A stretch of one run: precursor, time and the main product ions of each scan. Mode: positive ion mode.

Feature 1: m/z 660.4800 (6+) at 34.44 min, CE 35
**Medium** 630.159 636.014 743.958 762.836 819.040 1983.699 1987.220
**Large** 638.463 641.388 695.621 739.433 742.850 1935.361 1966.989

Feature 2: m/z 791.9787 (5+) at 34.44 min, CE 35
**Medium** 762.827 819.006 847.363 1895.274 1996.417
**Large** 695.690 752.194 766.072 769.539 923.736 1896.213 1946.917 1974.034 1985.973

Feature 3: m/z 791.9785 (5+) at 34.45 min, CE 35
**Medium** 752.133 847.629 856.715 919.340
**Large** 695.445 696.119 766.321 769.438 819.014 887.546 891.811 923.937 1920.752 1958.113

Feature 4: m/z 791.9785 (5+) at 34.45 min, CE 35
**Medium** 696.107 752.164 765.788 766.679 780.033 891.910 919.636 924.062 1966.976 1975.666 1986.514
**Large** 695.399 769.579 1980.126

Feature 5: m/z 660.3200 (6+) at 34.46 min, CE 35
**Large** 501.765 630.213 638.333 641.547 695.689 735.594 739.316 739.937 743.035 758.480 766.464 1908.409 1949.065 1981.500

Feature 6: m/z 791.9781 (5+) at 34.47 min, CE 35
**Medium** 752.225 762.925 819.039 832.233 856.994 891.933 919.521 923.893 929.160 957.825 1996.151
**Large** 695.640 765.923 769.461

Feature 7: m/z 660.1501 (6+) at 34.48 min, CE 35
**Medium** 629.812 638.358
**Large** 639.039 641.833 650.288 695.508 713.661 735.865 739.372 742.766 755.004 766.385 819.169 1929.984

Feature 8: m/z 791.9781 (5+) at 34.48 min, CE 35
**Medium** 783.302 819.199 892.091
**Large** 695.525 752.113 765.806 766.554 769.440 770.212 831.727 919.553 923.656 924.428 928.408

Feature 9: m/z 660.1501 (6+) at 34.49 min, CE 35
**Large** 501.799 630.131 638.367 641.363 650.280 695.748 713.444 735.840 739.312 740.040 742.757 758.440 769.617 1979.259

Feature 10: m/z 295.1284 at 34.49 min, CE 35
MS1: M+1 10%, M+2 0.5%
**Small** 121.076 232.169 233.092 277.263
**Medium** 120.004 278.094 279.191
**Large** 166.039 167.023

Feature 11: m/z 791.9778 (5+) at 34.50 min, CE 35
**Medium** 752.211 891.248 957.734
**Large** 695.361 696.104 762.776 766.112 769.274 769.884 891.995 923.978 1963.823 1972.859 1984.695

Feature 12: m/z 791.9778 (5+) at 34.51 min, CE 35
**Medium** 752.532 781.532 856.850 891.322 892.202 919.600 928.127 947.594
**Large** 695.702 766.092 769.575 779.802 923.866 1900.605

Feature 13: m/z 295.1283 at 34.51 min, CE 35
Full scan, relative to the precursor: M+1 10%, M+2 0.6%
**Small** 121.041 148.976 232.018 277.138 279.156
**Medium** 120.012 278.095
**Large** 166.023 167.008

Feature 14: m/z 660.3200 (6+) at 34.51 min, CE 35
**Medium** 743.594 766.098
**Large** 630.157 638.334 641.350 695.731 735.970 739.480 742.803 758.000 766.727 819.163 1975.646 1979.130

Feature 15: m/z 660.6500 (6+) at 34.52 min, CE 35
**Large** 501.920 629.993 638.553 641.431 650.228 695.581 713.614 735.807 739.115 739.817 742.768 758.580 766.607 819.120

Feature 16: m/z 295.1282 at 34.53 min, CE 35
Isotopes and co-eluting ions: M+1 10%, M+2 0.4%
**Small** 149.027 232.022 277.114
**Medium** 119.981 121.070 278.164 279.205
**Large** 166.011 167.016

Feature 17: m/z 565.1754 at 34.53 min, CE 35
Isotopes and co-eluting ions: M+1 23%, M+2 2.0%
**Small** 201.025 307.032 367.148 407.734 421.101 450.514 529.396 533.570 546.245 556.366 557.045
**Medium** 543.173 555.376
**Large** 433.144

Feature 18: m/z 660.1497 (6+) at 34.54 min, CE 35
**Large** 635.488 638.788 641.091 642.043 650.108 695.569 713.654 717.095 735.772 739.297 766.549 1920.771 1931.901 1979.291

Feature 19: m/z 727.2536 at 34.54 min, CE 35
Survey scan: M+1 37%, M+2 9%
**Small** 458.710 610.330 682.461 684.584 685.555 689.821 700.640 717.317 717.967
**Medium** 693.830 697.368 703.990
**Large** 295.163 432.962

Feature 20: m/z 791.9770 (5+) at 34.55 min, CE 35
**Medium** 630.263 762.720 819.360 856.845 896.308 919.770 1992.352 1993.159
**Large** 695.776 765.842 769.685 892.204 923.878 1996.664

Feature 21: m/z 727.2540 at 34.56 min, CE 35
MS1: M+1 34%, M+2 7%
**Small** 588.537 633.302 664.975 672.044 675.539 681.850 683.215 694.491 713.384
**Medium** 433.017 693.843 701.384 704.599
**Large** 295.160

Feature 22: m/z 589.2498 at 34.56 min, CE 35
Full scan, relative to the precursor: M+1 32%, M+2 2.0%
**Small** 166.185 461.443 462.360 463.240 517.802 523.869 546.905 570.018 579.820
**Medium** 545.035 553.170 574.909 577.687
**Large** 295.119

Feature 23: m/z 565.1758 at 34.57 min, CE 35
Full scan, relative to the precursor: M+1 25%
**Small** 306.826 322.290 367.013 402.145 403.154 435.109 461.476 497.985 507.920 521.842 526.645 547.001 553.780
**Large** 433.124

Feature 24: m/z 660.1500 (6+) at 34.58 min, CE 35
**Large** 501.748 630.188 638.992 641.372 650.322 695.701 717.305 735.597 739.494 743.065 744.161 758.879 819.219 1939.854

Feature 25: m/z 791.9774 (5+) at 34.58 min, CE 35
**Medium** 767.057
**Large** 695.444 696.210 752.276 762.689 766.047 769.466 819.148 891.924 924.000 929.118 1991.347 1996.185 1998.796

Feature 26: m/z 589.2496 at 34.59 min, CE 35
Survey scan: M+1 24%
**Small** 166.184 405.035 457.202 461.671 462.388 498.760 523.360 552.188 566.413 570.311 571.020 580.403
**Medium** 277.991
**Large** 295.088

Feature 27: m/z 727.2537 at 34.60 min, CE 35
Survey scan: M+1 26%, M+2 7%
**Small** 702.515
**Medium** 232.122 384.393 442.328 633.574 683.246 693.880 694.732 701.856 705.159 706.024 711.091
**Large** 295.163 433.047

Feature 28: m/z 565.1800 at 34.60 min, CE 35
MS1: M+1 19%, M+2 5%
**Small** 288.693 307.035 342.084 402.485 451.067 521.367 522.385 528.063 534.424 546.384 547.375 555.369 556.178
**Large** 433.066

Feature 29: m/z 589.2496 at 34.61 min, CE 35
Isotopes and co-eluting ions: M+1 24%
**Small** 322.212
**Medium** 361.079 452.308 455.838 463.702 475.884 540.692 554.261 557.230 574.021 575.437
**Large** 295.170 296.130 569.799

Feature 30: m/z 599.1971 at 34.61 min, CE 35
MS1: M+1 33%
**Medium** 428.018 437.258 480.139 491.327 566.573 571.713 572.902 575.111 578.120 581.228 586.317 590.031 591.048
**Large** 295.127

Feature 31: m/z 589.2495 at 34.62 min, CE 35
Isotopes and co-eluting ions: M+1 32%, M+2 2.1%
**Small** 278.175 421.215 439.060 457.085 462.379 463.233 505.613 516.729 526.360 560.395 568.813 571.342 580.527
**Large** 295.204

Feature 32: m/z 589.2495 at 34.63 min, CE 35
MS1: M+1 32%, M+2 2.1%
**Medium** 361.332 439.746 449.061 463.221 523.452 546.304 552.526 564.768 571.281 575.126 578.207
**Large** 295.205 296.219 581.728

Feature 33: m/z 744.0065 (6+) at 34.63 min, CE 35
**Small** 697.773 837.021 857.347 1945.326
**Medium** 700.814 717.426 722.286 789.095 860.914 862.958 1964.321 1988.838
**Large** 840.824 866.562

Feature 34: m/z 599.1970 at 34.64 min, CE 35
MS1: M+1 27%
**Medium** 249.271 420.240 469.085 474.984 506.816 514.361 527.489 541.542 572.520 578.359 580.676
**Large** 295.264 437.298 586.515

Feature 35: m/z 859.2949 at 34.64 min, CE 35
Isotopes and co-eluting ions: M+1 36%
**Medium** 479.106 682.324 777.142 807.585 819.452
**Large** 433.169 434.230 564.915 566.289 621.497 804.883 837.442 843.623 844.291

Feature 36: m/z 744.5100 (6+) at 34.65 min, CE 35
**Small** 717.627 819.156 861.226 867.647 1973.035
**Medium** 700.788 722.391 789.034 840.539 841.140 863.081 1950.838 1955.247
**Large** 866.558

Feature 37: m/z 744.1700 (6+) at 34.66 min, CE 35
**Small** 862.872
**Medium** 722.351 788.965 865.971 1878.489 1900.905 1933.242 1980.479 1982.871 1999.383
**Large** 700.886 840.756 866.579 1943.908

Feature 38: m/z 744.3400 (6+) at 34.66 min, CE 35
**Small** 725.179 735.427 836.665 857.032 1885.210 1988.321 1998.299
**Medium** 700.809 722.335 788.901 840.108 863.139
**Large** 840.836 866.529

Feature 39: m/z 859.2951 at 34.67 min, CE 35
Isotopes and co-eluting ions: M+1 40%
**Medium** 434.011 812.831 817.036 825.730 833.077
**Large** 433.138 564.887 565.907 638.637 776.068 797.656 806.604 828.534 835.167

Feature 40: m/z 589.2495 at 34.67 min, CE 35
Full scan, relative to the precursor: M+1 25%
**Medium** 402.381 445.007 463.294 529.178 568.524 569.199 572.322 572.929 577.870 579.034 581.064 583.844
**Large** 295.124 296.192

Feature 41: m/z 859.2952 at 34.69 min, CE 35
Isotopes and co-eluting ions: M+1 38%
**Medium** 296.010 745.800 752.296 787.865 799.984 807.842 812.447 821.045 823.829
**Large** 433.029 434.185 564.964 566.017 838.298

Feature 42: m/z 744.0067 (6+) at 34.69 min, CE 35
**Small** 725.332 860.946 986.356 1867.546 1998.488
**Medium** 700.797 722.271 788.790 840.167 862.816 867.358 1982.989
**Large** 840.833 866.534

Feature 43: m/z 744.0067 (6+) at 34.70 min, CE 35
**Small** 697.759 717.839 719.292 726.395 1922.379 1940.893
**Medium** 700.803 722.325 788.746 789.404 863.150 1974.622
**Large** 840.867 866.626

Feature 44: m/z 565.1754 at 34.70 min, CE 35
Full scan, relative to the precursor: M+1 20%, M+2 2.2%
**Small** 402.979 422.196 438.984 440.258 464.452 512.811 528.128 552.191
**Medium** 547.462 550.102 550.727 555.161
**Large** 433.150 434.181

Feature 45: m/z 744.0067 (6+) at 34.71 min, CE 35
**Small** 843.507 861.168 1896.077 1916.446 1952.162
**Medium** 700.664 701.349 722.412 788.915 863.004 1955.761 1984.253
**Large** 840.845 866.719

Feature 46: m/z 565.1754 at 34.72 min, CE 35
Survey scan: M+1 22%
**Small** 288.975 306.697 385.017 403.110 444.928 464.434 485.272 547.530 549.971
**Medium** 434.067
**Large** 433.035

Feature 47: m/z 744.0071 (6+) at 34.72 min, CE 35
**Small** 697.810 717.586 789.494 840.048 863.630 865.944 1922.228
**Medium** 700.807 722.312 788.848 860.701 862.903
**Large** 840.880 866.589

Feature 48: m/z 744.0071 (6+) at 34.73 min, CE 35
**Small** 985.889 1893.496 1899.250 1969.938 1998.012
**Medium** 700.809 722.412 788.928 862.940 1977.130 1987.794 1992.327
**Large** 840.760 866.517

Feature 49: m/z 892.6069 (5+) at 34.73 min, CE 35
**Medium** 837.361 947.119 957.574 981.372 1022.245 1050.597 1082.727 1942.396 1958.744
**Large** 840.840 866.609 870.113 985.837 1884.537

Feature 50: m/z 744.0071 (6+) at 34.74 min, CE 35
**Small** 837.147 860.792 1882.448
**Medium** 700.643 701.267 722.365 788.995 840.738 841.527 862.758 863.434 1869.729 1870.968
**Large** 866.670

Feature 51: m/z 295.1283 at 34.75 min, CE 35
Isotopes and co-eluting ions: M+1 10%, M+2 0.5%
**Small** 232.055 277.089
**Medium** 120.035 278.078
**Large** 166.020

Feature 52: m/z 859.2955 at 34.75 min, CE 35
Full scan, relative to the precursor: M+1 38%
**Medium** 295.199 564.462 729.014 750.945 804.951 805.946 810.932 828.214 833.699 841.968 844.992 846.158
**Large** 433.095 565.077

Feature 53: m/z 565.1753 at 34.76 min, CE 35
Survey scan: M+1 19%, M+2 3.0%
**Small** 270.864 288.878 347.849 384.836 402.907 421.084 439.090 501.975 509.398 515.708 547.683
**Medium** 306.913 434.135
**Large** 433.059

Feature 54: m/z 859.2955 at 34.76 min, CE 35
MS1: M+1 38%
**Medium** 295.020 296.219 447.359 756.512 790.809 792.259 793.706 799.240
**Large** 435.029 565.299 566.169 567.169 818.403 835.132

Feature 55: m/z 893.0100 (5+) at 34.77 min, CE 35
**Medium** 870.182 957.600 981.290 1050.280 1885.141 1913.217 1960.644 1990.237
**Large** 840.693 985.784 1082.914 1955.065 1985.339 1992.762

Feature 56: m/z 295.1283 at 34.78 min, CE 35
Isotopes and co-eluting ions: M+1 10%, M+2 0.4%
**Small** 232.178 277.112
**Medium** 119.966 278.215
**Large** 166.008

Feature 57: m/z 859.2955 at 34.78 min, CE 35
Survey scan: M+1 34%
**Small** 295.165 750.727 788.023 801.997 815.488 846.180
**Medium** 794.109 805.052 810.222 812.220 840.869 843.671
**Large** 433.134 564.926

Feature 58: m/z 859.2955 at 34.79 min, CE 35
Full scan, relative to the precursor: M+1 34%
**Large** 433.056 434.152 565.252 567.068 732.303 739.195 746.664 759.448 788.939 793.532 796.560 827.476 836.637 841.340

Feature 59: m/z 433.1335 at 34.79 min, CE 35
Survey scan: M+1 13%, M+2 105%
**Small** 187.064 204.950 252.971 319.734 327.664 371.277 408.171
**Medium** 162.924 270.904 288.900 306.979 397.032 415.145
**Large** 126.895

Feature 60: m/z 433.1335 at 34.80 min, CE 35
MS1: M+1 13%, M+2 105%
**Small** 314.987 353.024 381.203 398.929 407.129
**Medium** 297.246
**Large** 389.214 417.038

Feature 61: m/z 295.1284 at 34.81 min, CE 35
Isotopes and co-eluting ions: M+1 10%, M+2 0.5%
**Small** 232.145 277.133
**Medium** 120.047 278.091
**Large** 166.044

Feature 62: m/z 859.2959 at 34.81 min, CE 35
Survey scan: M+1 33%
**Small** 505.234 808.183 809.182 821.288 842.683 845.038 848.111
**Medium** 295.039 793.420 805.554 836.341 843.692
**Large** 433.071 564.938

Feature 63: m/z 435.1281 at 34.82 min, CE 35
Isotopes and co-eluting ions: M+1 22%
**Small** 315.139 321.161 399.113 407.170
**Medium** 297.153
**Large** 389.226 417.002

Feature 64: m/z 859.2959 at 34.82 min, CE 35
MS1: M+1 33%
**Large** 434.112 435.243 567.032 739.196 774.185 789.163 790.363 798.909 811.911 821.410 824.636 828.659 841.145 845.852

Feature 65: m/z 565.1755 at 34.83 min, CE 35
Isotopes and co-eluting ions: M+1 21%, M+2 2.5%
**Small** 291.009 308.244 378.422 386.233 451.796 550.547
**Medium** 423.156 495.808 547.598 548.739 558.135
**Large** 433.134 434.133 435.219

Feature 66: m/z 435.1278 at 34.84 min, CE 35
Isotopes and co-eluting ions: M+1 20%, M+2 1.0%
**Small** 315.116 371.130 399.148 407.147
**Medium** 297.201
**Large** 389.218 417.048

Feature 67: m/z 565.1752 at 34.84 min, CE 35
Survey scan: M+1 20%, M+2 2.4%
**Small** 292.205 307.993 464.056 466.836 504.140
**Medium** 309.160 433.066 435.834 543.018 549.209 553.724 557.639
**Large** 434.182 435.141

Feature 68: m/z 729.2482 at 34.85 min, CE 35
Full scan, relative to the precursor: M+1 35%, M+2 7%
**Medium** 295.186 568.473 654.108 657.319 667.611 680.083 704.757 713.236
**Large** 625.502 700.157 707.787 710.148 714.702 719.629

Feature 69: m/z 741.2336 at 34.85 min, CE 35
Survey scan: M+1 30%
**Large** 501.101 695.963 698.083 709.290 712.265 714.382 717.430 719.667 720.687 722.435 723.497 726.856 729.317 730.265

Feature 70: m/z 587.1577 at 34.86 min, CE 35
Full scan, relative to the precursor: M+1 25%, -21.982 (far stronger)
**Small** 425.265 485.211 501.680 517.155 569.059 576.794
**Medium** 329.162 399.184 443.208 455.269 462.279 525.299 527.337
**Large** 461.190

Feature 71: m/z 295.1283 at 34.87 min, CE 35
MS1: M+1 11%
**Small** 148.963 232.078 233.087 277.050
**Medium** 119.972 121.055 278.156 279.129
**Large** 165.989 167.090

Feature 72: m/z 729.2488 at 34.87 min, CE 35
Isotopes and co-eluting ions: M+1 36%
**Medium** 327.996 451.215 523.224 578.935 672.356 711.523
**Large** 481.731 491.258 653.945 664.794 675.619 696.737 713.555 719.858

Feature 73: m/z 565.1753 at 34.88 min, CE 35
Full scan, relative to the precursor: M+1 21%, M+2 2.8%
**Small** 531.561 532.472
**Medium** 465.677 503.184 517.262 546.175 548.356 549.239 552.306 554.223 557.774
**Large** 433.145 434.020 435.152

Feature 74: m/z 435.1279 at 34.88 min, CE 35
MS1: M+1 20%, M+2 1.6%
**Small** 297.087 298.205 315.072 316.110 382.181 399.132 407.026
**Medium** 389.154 408.181
**Large** 390.218 417.084 418.075

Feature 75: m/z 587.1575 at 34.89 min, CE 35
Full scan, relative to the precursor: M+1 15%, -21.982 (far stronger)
**Small** 311.111 462.327 485.147 526.414 564.396 568.613 569.292
**Medium** 329.243 399.222 443.268 455.162 525.199 527.275
**Large** 461.192

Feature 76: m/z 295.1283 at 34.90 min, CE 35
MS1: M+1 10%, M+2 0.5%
**Small** 149.024 232.025 277.164
**Medium** 119.950 120.988 278.150 279.185
**Large** 166.015 167.010

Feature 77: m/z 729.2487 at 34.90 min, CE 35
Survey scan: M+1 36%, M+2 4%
**Medium** 319.172 434.136 643.151 644.796 666.712 678.650 709.420 714.854 716.630
**Large** 654.096 654.710 701.452 711.341 718.317

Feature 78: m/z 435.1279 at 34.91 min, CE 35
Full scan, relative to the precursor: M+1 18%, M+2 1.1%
**Small** 287.099 315.005 322.290 399.042 400.152 408.124
**Medium** 297.066 298.162 389.149 407.110
**Large** 390.151 417.033 418.064

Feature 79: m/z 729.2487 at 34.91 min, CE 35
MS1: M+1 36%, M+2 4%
**Large** 586.317 633.493 654.535 672.235 684.155 693.269 697.314 702.992 712.595 717.739 718.632 719.898 721.047 721.797

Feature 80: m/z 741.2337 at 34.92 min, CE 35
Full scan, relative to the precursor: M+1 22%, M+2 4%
**Medium** 328.030 446.158 615.593 653.121
**Large** 649.861 679.090 698.238 704.291 708.984 715.826 720.468 721.167 731.528 732.300

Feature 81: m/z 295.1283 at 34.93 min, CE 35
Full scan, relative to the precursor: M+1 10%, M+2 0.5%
**Small** 121.043 232.085 233.100 277.296
**Medium** 119.974 278.138 279.189
**Large** 165.993 166.978

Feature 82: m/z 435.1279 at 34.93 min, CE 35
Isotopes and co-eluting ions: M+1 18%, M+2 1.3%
**Small** 298.174 315.166 321.280 399.146 407.053 408.074
**Medium** 297.155 389.172 390.219
**Large** 417.061 418.050

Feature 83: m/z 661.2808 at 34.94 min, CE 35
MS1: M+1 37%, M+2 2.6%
**Medium** 295.327 501.980 503.391 595.763 602.074 632.270
**Large** 192.962 491.567 629.160 636.588 643.256 645.457 647.647 652.075

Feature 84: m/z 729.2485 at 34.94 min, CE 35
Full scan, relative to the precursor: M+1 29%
**Medium** 628.768 642.665 654.350 684.190 686.722 697.336 702.111 704.717 706.519 707.947 712.474 713.425 719.957
**Large** 718.071

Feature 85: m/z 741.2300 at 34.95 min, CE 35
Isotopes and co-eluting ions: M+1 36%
**Medium** 706.163 728.287
**Large** 614.985 634.562 681.005 688.741 691.699 701.496 709.112 710.668 720.704 722.266 729.889 732.716

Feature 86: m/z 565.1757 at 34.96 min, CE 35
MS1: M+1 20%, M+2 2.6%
**Small** 288.971 396.810 403.020 420.971 435.250 471.004 490.929 520.081 546.383 547.241 553.731
**Large** 433.087

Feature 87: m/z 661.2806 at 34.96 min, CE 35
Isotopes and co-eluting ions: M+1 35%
**Medium** 295.136 445.213 464.275 476.502 501.469 600.952 615.031 625.379 629.952 647.737 650.960
**Large** 635.307 641.485 649.510

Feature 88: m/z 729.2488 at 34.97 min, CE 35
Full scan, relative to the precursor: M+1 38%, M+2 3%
**Medium** 596.825 605.832 614.601 624.011 624.654 688.721 689.708 711.177 716.063 717.967
**Large** 654.808 701.888 712.144 719.023

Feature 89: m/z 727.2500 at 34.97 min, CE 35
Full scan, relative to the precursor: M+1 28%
**Medium** 317.244 464.145 526.042 562.001 564.989 577.257 579.682 620.178 626.629 627.753 660.144
**Large** 295.189 432.971 701.042

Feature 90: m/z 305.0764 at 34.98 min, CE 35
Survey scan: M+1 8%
**Small** 142.188 143.936 243.028 263.934 269.121
**Medium** 189.024 199.067 241.124 259.030
**Large** 172.021 190.059 215.092 287.139

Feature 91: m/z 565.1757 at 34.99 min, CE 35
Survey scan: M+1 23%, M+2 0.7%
**Small** 306.839 342.665 403.120 435.296 436.398 497.416 505.227 508.208 520.985 538.941 547.415 556.654 557.508
**Large** 433.117

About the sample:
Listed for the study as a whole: food metagenome, blank sample
MS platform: LTQ-FT (Thermo Fisher Scientific)
This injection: organism: food metagenome; food: Tofu
Project: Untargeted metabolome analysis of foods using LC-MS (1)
